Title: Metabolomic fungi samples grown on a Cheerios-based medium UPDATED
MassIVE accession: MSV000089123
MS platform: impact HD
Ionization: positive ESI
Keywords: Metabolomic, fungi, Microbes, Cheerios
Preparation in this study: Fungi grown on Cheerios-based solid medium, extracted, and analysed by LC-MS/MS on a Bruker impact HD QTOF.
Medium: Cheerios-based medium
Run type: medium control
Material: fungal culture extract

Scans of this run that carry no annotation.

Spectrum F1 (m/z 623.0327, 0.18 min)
289.940	55
351.960	108
352.941	46
353.951	59
371.968	46
393.971	147
395.964	53
413.972	211
415.974	108
455.987	201
475.995	230
477.985	386
478.985	47
540.004	843
541.012	86
558.016	161
602.016	47
623.032	999

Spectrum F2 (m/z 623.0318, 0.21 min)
289.942	78
290.003	73
291.937	120
331.961	120
333.960	85
351.956	122
393.976	141
413.976	202
415.971	79
455.984	237
457.983	98
475.991	278
477.982	239
540.004	961
541.011	156
558.013	212
559.015	72
623.030	999

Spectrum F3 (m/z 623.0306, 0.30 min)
245.930	53
267.950	60
329.961	82
331.952	134
351.960	116
353.956	47
393.970	96
395.971	52
413.982	140
415.969	132
455.987	124
457.986	72
475.997	194
477.990	307
540.004	758
541.012	132
558.015	312
623.034	999

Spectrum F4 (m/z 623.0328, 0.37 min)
289.942	61
291.937	62
331.955	77
351.963	43
353.959	67
393.970	159
395.961	62
413.980	101
415.967	85
455.989	149
457.979	35
475.992	189
477.984	178
496.007	38
540.007	695
541.004	110
558.017	220
623.033	999

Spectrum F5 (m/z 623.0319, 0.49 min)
269.945	50
289.940	51
331.950	159
351.955	71
353.954	65
393.965	122
413.979	74
415.971	87
455.990	144
457.987	58
475.996	132
477.987	256
478.989	62
540.006	999
541.011	87
558.019	260
559.016	56
623.032	847

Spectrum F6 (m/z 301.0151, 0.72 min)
102.091	50
107.058	190
108.067	155
109.071	47
123.083	27
137.099	47
159.078	43
169.062	27
170.069	27
185.080	505
186.088	999
187.092	196
204.030	109
206.025	34
219.041	141
221.057	743
222.058	116
223.054	113

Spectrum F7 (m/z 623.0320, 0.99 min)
125.989	44
331.951	76
333.950	56
351.964	52
353.953	47
373.968	52
393.968	168
395.965	61
413.973	98
415.973	152
455.983	163
475.992	157
476.990	44
477.988	334
540.008	854
541.012	76
558.020	361
623.032	999

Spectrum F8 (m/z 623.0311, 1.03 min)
274.932	55
287.945	68
289.946	61
331.959	67
351.956	69
353.958	63
373.964	55
393.971	169
413.975	150
415.972	123
455.991	167
475.995	200
477.987	198
540.007	829
541.001	72
558.019	219
559.023	78
623.033	999

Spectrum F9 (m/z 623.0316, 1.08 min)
168.005	63
274.927	60
290.925	79
291.937	109
351.960	148
373.960	60
393.965	155
413.975	95
455.988	107
457.983	83
475.996	229
477.990	491
478.989	72
540.005	893
541.009	184
558.017	368
559.014	67
623.034	999

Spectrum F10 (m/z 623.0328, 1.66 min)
125.989	39
269.936	52
289.946	43
331.948	55
351.960	62
353.956	49
373.962	48
393.972	206
413.975	119
415.971	120
455.984	105
475.994	187
477.988	291
495.999	39
540.005	753
541.014	61
558.021	201
623.032	999

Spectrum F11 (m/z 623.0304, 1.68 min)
204.976	54
269.933	83
289.942	123
290.922	64
351.957	74
353.952	70
373.963	76
393.971	212
413.976	132
415.971	85
455.987	149
475.995	277
477.990	390
494.010	62
540.005	999
541.008	267
558.015	306
623.031	988

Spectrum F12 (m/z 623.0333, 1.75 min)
125.990	57
289.941	92
290.923	92
292.925	92
331.956	48
333.955	44
349.966	83
393.975	72
413.974	105
415.970	146
455.987	111
475.991	96
477.988	373
478.979	68
540.005	999
541.013	105
558.015	313
623.028	946

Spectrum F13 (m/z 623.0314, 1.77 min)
289.940	93
291.942	76
331.949	98
349.959	57
351.960	70
353.958	65
393.969	156
413.980	191
415.971	151
455.984	126
475.995	95
477.988	373
478.974	64
496.009	54
540.005	988
541.008	116
558.018	280
623.033	999

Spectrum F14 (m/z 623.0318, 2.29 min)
245.935	96
289.941	59
290.924	75
331.957	104
351.959	67
393.970	120
395.964	65
413.973	53
415.971	138
455.989	95
456.973	52
475.992	147
477.988	309
520.000	49
540.007	882
541.006	53
558.016	174
623.033	999

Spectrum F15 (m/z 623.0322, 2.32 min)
289.944	65
329.957	50
331.956	61
349.963	47
351.958	48
353.957	49
391.982	47
393.969	221
413.981	105
415.974	140
455.986	100
457.983	73
475.994	54
477.989	295
540.007	741
541.013	88
558.021	270
623.034	999

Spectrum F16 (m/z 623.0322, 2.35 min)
269.938	66
289.939	58
291.936	68
351.953	81
391.964	55
393.971	242
413.979	130
415.971	54
455.987	173
457.985	72
475.994	159
476.992	60
477.993	292
478.991	63
540.006	939
541.001	128
558.019	268
623.031	999

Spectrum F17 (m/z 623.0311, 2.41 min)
289.940	90
331.955	139
333.951	76
351.961	107
373.962	79
391.978	76
393.968	125
395.970	76
413.972	212
415.971	200
455.989	259
475.992	167
477.989	410
540.007	942
541.011	163
558.014	453
559.016	73
623.033	999

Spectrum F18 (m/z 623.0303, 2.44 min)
125.990	61
274.925	71
329.953	54
331.948	120
353.952	56
373.961	58
393.970	201
395.959	57
413.983	140
415.975	143
455.990	85
457.982	98
475.993	196
477.990	261
540.006	827
541.005	92
558.015	318
623.030	999

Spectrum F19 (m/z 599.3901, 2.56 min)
123.115	81
145.054	64
159.065	58
166.155	96
184.167	411
185.172	73
216.122	618
217.124	59
285.181	64
298.200	372
299.201	115
302.190	69
337.108	87
385.270	220
459.277	86
499.301	157
500.304	77
599.390	999

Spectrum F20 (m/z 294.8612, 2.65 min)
81.068	173
84.078	95
102.092	170
115.037	90
123.079	121
123.114	378
143.094	623
145.047	600
159.063	276
169.098	89
202.105	999
203.108	108
216.123	623
227.136	181
235.132	100
237.106	238
245.148	193
293.136	137

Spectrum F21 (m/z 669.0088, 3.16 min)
136.038	24
169.976	35
171.970	24
211.933	26
274.007	44
274.997	92
276.994	70
286.999	22
345.000	999
346.004	122
346.999	680
348.001	39
348.996	78
364.987	75
366.985	47
372.947	25
421.108	71
667.180	46

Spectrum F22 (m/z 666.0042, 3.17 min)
151.964	44
169.976	35
171.974	60
209.078	31
279.121	31
339.136	36
341.157	48
343.157	34
345.001	999
346.005	155
346.996	251
349.160	30
364.991	32
383.167	31
397.183	31
403.099	47
421.110	183
620.970	34

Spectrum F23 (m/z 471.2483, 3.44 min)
106.026	87
123.053	999
124.059	68
149.062	55
153.090	63
183.061	67
183.089	81
209.075	105
211.085	413
212.092	97
213.102	63
228.076	80
267.120	132
309.174	58
383.269	87
427.262	93
439.142	69
471.251	822

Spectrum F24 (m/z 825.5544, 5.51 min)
123.078	37
137.055	32
193.083	27
195.097	22
211.094	24
237.110	21
237.142	22
269.135	21
279.156	21
351.177	23
353.152	27
381.187	22
397.184	23
409.216	25
452.244	24
479.259	21
737.498	26
825.556	999

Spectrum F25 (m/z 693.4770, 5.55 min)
99.042	25
111.080	20
121.063	24
123.040	48
177.089	24
181.082	25
197.076	25
209.080	28
211.096	20
237.109	37
255.120	40
267.117	25
269.133	23
277.135	23
295.149	23
311.140	22
351.179	23
693.476	999

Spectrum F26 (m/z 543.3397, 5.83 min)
123.040	37
181.083	27
195.097	25
232.131	25
253.101	22
266.147	21
267.120	29
407.240	999
408.242	203
409.243	37
487.277	44
488.280	26
543.340	579

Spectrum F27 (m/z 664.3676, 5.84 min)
123.039	142
123.080	88
137.055	125
137.093	51
179.065	53
183.064	58
193.085	69
193.115	55
209.079	104
223.098	78
235.126	50
237.110	115
279.121	69
295.146	53
307.150	58
325.167	67
341.150	62
664.369	999

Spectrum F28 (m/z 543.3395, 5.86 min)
97.061	35
123.041	50
209.077	54
265.114	36
279.154	50
321.181	189
322.184	235
323.184	48
395.249	68
396.257	121
397.262	61
407.241	702
408.242	160
476.300	57
477.300	36
487.279	60
541.316	36
543.341	999

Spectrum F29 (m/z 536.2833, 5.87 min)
97.063	51
123.078	65
193.084	67
209.078	51
245.161	125
265.120	62
265.191	130
293.183	66
307.152	141
317.151	180
321.181	999
322.179	92
339.194	131
395.253	455
396.252	52
469.330	69
476.297	51
533.381	70

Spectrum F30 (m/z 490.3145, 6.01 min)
123.038	28
123.080	15
137.058	15
139.074	13
181.079	17
197.077	14
209.077	16
255.122	13
289.111	16
376.173	13
431.349	16
432.233	18
434.253	84
435.260	32
487.361	79
488.299	254
488.364	33
490.314	999

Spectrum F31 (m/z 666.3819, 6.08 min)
123.039	77
137.056	61
138.062	65
151.072	103
152.082	53
166.096	39
266.148	150
280.166	77
295.150	292
296.152	63
309.170	144
323.147	48
353.154	43
407.240	999
408.244	286
409.242	58
423.237	41
567.313	63

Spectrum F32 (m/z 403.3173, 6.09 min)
81.069	84
97.062	103
109.101	131
123.040	191
123.078	236
123.115	71
125.057	75
153.054	89
169.085	98
183.059	72
193.081	70
197.076	82
211.095	121
255.122	163
345.170	84
347.181	81
376.277	70
403.316	999

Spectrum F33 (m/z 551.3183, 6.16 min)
123.039	57
123.080	48
181.082	41
193.081	52
195.097	46
197.076	39
209.078	47
223.092	37
237.107	51
251.124	36
279.119	36
293.140	40
295.114	28
393.184	41
495.261	139
496.261	34
549.343	44
551.320	999

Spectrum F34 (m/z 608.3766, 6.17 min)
123.039	101
123.078	50
137.055	54
179.069	49
181.081	68
195.096	62
197.078	60
209.077	60
255.119	55
267.121	54
277.103	44
295.116	43
295.154	50
407.241	80
436.266	84
552.316	62
605.420	99
608.378	999

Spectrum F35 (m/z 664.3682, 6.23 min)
137.055	166
151.072	363
181.082	128
209.080	135
266.147	206
279.155	158
293.136	823
307.152	999
308.155	207
309.167	360
329.154	116
347.193	229
375.190	534
407.241	826
408.248	118
421.221	418
423.240	204
449.264	466

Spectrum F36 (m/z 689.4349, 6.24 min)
123.041	39
137.055	39
181.083	35
183.061	26
193.083	32
195.099	27
197.077	46
209.076	26
253.137	30
255.120	65
329.157	27
341.159	34
369.189	32
385.187	35
517.325	34
633.375	61
687.407	31
689.436	999

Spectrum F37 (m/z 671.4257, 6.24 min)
123.040	17
137.057	11
151.071	17
195.099	12
209.076	14
237.108	9
255.119	13
329.154	10
360.214	403
361.217	91
407.240	366
408.244	96
409.246	10
615.362	39
616.360	12
642.453	9
669.412	11
671.426	999

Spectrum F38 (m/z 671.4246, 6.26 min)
123.040	31
137.056	16
151.071	23
181.081	13
209.078	22
223.095	12
313.160	16
351.183	13
360.213	470
361.216	123
385.185	12
407.240	520
408.243	105
409.244	17
615.363	59
616.360	22
669.414	14
671.425	999

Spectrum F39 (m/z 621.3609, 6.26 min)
123.040	16
137.056	7
193.082	6
293.133	6
323.146	6
477.988	6
519.293	43
520.301	10
521.308	54
522.311	18
540.004	9
558.012	8
565.298	30
566.303	8
618.363	17
619.367	13
619.446	18
621.361	999

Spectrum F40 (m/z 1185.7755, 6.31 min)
181.082	35
197.078	44
209.078	37
251.124	37
297.134	28
521.309	28
602.366	800
603.305	66
603.365	360
604.380	999
605.312	35
605.385	447
606.396	40
655.333	32
689.432	157
690.431	32
691.422	28
748.464	27

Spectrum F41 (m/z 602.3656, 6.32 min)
123.040	11
237.108	7
251.107	10
255.119	8
279.103	10
279.155	7
353.174	13
428.238	15
472.232	12
473.237	6
490.239	14
502.318	8
528.292	15
546.303	116
547.306	33
548.318	36
549.320	12
602.366	999

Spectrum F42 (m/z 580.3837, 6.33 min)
123.040	96
209.077	90
228.099	117
230.115	999
231.117	103
232.132	204
235.129	79
246.112	78
249.110	119
258.114	137
274.106	115
276.122	550
277.130	122
302.102	115
320.116	93
322.130	79
323.146	94
376.170	93

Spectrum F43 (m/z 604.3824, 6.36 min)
123.040	108
137.057	69
195.102	59
197.076	66
209.077	68
211.092	52
251.109	60
255.119	80
279.158	57
283.115	57
307.097	52
329.156	100
341.159	61
353.175	78
548.317	80
549.322	85
602.367	310
604.382	999

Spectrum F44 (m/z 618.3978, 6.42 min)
105.033	67
123.039	91
137.056	47
181.081	36
195.098	42
197.077	50
255.118	56
267.101	36
295.094	56
329.155	48
369.169	35
540.002	36
560.320	77
561.326	56
562.332	70
615.461	35
616.383	907
618.397	999

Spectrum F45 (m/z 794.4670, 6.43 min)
123.040	109
137.055	92
181.084	119
209.078	140
255.120	89
266.149	204
279.156	221
295.150	132
309.167	93
407.240	999
408.245	190
423.237	279
424.240	140
535.326	292
536.319	87
551.323	100
565.333	110
695.402	94

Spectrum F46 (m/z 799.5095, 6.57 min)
123.040	29
184.071	157
195.098	15
197.076	18
209.079	16
237.107	16
279.155	131
280.160	25
360.213	30
407.240	97
408.245	22
488.297	74
578.355	16
663.408	157
664.409	65
743.447	27
797.495	24
799.509	999

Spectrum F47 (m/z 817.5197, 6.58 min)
123.040	82
181.082	40
193.081	39
195.097	85
197.076	62
207.101	39
209.077	82
223.094	48
237.112	55
239.124	42
253.105	44
255.119	74
325.163	44
415.196	39
756.468	39
815.485	51
815.531	47
817.519	999

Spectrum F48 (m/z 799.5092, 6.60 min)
123.041	16
137.057	12
151.071	46
184.072	117
209.078	14
219.122	33
279.154	29
360.216	15
407.240	484
408.242	104
409.246	16
488.297	362
489.302	101
490.301	17
578.351	15
663.410	122
664.408	48
799.509	999

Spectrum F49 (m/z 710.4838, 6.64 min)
256.133	185
284.127	839
286.142	453
302.138	780
312.121	299
314.138	229
330.133	999
331.136	196
332.148	180
348.143	674
358.127	286
358.200	248
374.122	210
376.139	921
377.142	189
386.195	477
394.150	214
404.205	214

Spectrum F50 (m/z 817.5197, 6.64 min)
123.041	11
137.057	7
184.070	5
195.097	7
237.109	5
255.119	7
281.137	5
283.115	6
385.183	6
645.400	10
732.467	18
761.456	26
762.454	11
814.532	7
815.403	5
817.519	999

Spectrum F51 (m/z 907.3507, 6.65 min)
123.040	10
137.055	17
139.075	7
151.074	8
181.084	15
197.078	11
209.074	10
221.113	7
239.091	10
407.239	21
488.291	14
515.194	18
560.398	7
651.406	74
652.407	25
904.549	10
905.530	10
907.351	999

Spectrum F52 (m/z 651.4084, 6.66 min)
223.094	9
279.155	29
521.272	12
593.329	28
594.334	11
595.344	61
596.348	21
649.393	358
651.409	999

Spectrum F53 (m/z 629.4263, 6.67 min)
123.039	167
161.058	116
175.075	221
203.069	599
209.078	85
221.079	290
231.064	96
237.109	109
249.075	163
249.146	193
277.143	999
278.148	129
295.153	118
305.139	358
323.148	85
329.160	106
351.216	177
379.213	212

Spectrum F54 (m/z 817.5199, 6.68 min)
123.040	42
137.056	15
195.097	22
197.077	27
209.075	27
237.110	22
253.104	21
255.116	15
369.186	16
397.181	13
403.195	14
407.241	13
537.299	16
645.409	16
761.459	33
814.531	38
815.542	16
817.520	999

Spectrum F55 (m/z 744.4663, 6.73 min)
123.040	11
137.055	6
181.083	5
209.077	8
237.107	5
255.119	7
329.158	6
614.328	8
616.346	6
632.342	7
688.403	60
689.409	21
690.416	44
691.420	13
744.466	999

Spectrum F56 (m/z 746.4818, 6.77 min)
123.040	59
137.057	37
181.081	35
193.082	36
195.099	33
197.077	47
209.081	43
237.106	31
255.117	44
267.119	37
311.147	30
329.156	37
603.529	47
663.409	172
685.475	45
744.388	38
744.466	999
746.483	600

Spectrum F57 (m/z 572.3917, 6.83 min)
123.040	999
137.055	605
179.066	512
181.083	824
195.098	721
197.078	658
209.078	392
223.092	434
237.110	774
251.124	370
255.117	621
269.134	480
295.154	442
311.142	383
313.160	457
325.162	522
329.158	463
572.397	991

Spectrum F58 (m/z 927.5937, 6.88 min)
123.040	13
151.070	39
197.079	14
219.122	60
220.127	16
266.149	42
279.157	61
347.206	31
360.211	23
407.239	150
408.240	28
488.296	16
535.330	13
616.381	148
617.385	51
663.407	55
664.409	17
927.593	999

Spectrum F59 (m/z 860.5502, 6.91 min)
804.486	26
805.489	12
858.533	86
860.550	999

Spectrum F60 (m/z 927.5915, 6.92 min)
123.039	20
151.072	33
197.077	26
219.121	51
266.146	46
279.154	78
360.212	20
407.239	212
408.240	63
501.230	21
535.326	18
616.384	115
617.383	46
663.408	78
664.413	26
705.428	23
860.547	20
927.592	999

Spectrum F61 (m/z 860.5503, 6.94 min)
804.487	28
805.490	11
858.534	128
860.550	999

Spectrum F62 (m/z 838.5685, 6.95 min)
338.137	238
356.148	370
374.159	185
384.143	562
385.147	119
402.155	999
403.157	217
420.165	325
430.149	212
440.206	141
448.160	444
458.217	493
459.221	120
476.229	121
504.223	230
514.278	390
515.285	115
532.289	125

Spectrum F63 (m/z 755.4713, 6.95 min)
123.040	36
137.054	20
181.083	30
209.075	25
255.064	20
255.118	21
257.078	20
301.068	25
319.080	39
331.154	23
359.148	19
365.086	20
375.144	30
377.159	24
431.205	31
699.409	45
753.460	52
755.470	999

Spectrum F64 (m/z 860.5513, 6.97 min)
802.471	22
804.489	24
805.490	12
858.535	594
860.550	999

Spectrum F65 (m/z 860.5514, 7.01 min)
123.040	11
137.057	15
193.082	7
197.075	11
237.107	8
255.120	10
267.117	9
279.157	9
369.186	7
415.178	11
425.217	8
443.233	7
471.242	8
527.294	13
804.490	29
805.490	14
858.534	122
860.551	999

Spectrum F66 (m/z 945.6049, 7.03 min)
123.040	58
137.055	61
181.082	43
193.084	32
209.079	52
237.108	45
251.123	31
255.114	33
279.155	33
439.190	28
487.216	33
507.222	29
511.244	31
941.610	32
942.600	41
943.483	31
943.584	33
945.606	999

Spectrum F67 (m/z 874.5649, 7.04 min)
816.488	28
818.504	25
872.550	864
874.564	999

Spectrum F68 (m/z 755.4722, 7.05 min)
123.040	23
137.056	18
197.077	17
209.077	22
229.084	15
237.109	14
257.079	82
303.159	15
331.153	35
359.147	29
377.159	16
405.226	47
406.227	17
433.219	26
479.301	18
699.410	39
753.458	24
755.471	999

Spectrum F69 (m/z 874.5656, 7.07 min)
123.040	20
816.487	26
818.506	22
872.550	916
874.564	999

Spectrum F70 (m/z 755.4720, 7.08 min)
123.039	17
137.055	10
181.082	6
193.084	5
195.098	7
197.078	6
209.076	7
237.108	10
253.104	10
257.079	6
295.152	7
331.152	8
405.227	9
625.337	7
699.406	41
700.413	14
753.455	14
755.472	999

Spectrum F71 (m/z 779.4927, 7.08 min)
123.040	56
137.053	23
181.083	29
184.071	62
197.077	41
237.110	27
267.120	28
295.150	22
329.158	33
367.171	22
381.188	26
649.355	21
723.430	45
724.438	32
775.518	23
776.526	43
777.479	248
779.494	999

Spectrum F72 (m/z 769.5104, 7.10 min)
269.079	232
287.091	345
305.101	237
315.085	606
333.096	999
334.100	179
343.154	232
351.106	588
361.091	242
371.149	303
379.101	583
389.160	599
390.162	179
407.172	183
435.166	245
445.222	627
463.232	176
767.471	174

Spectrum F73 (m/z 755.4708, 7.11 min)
123.040	24
137.056	20
177.087	15
179.066	14
181.082	18
195.099	12
197.076	11
209.077	14
235.096	11
237.106	14
251.124	14
267.117	15
381.191	13
399.199	14
699.403	35
700.411	10
753.452	34
755.470	999

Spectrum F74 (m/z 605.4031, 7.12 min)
123.041	196
137.055	124
179.067	130
181.081	111
195.098	107
197.077	182
207.064	120
209.076	123
211.092	95
225.074	376
255.119	107
433.255	97
545.381	176
546.384	111
602.439	239
603.445	170
603.487	110
605.406	999
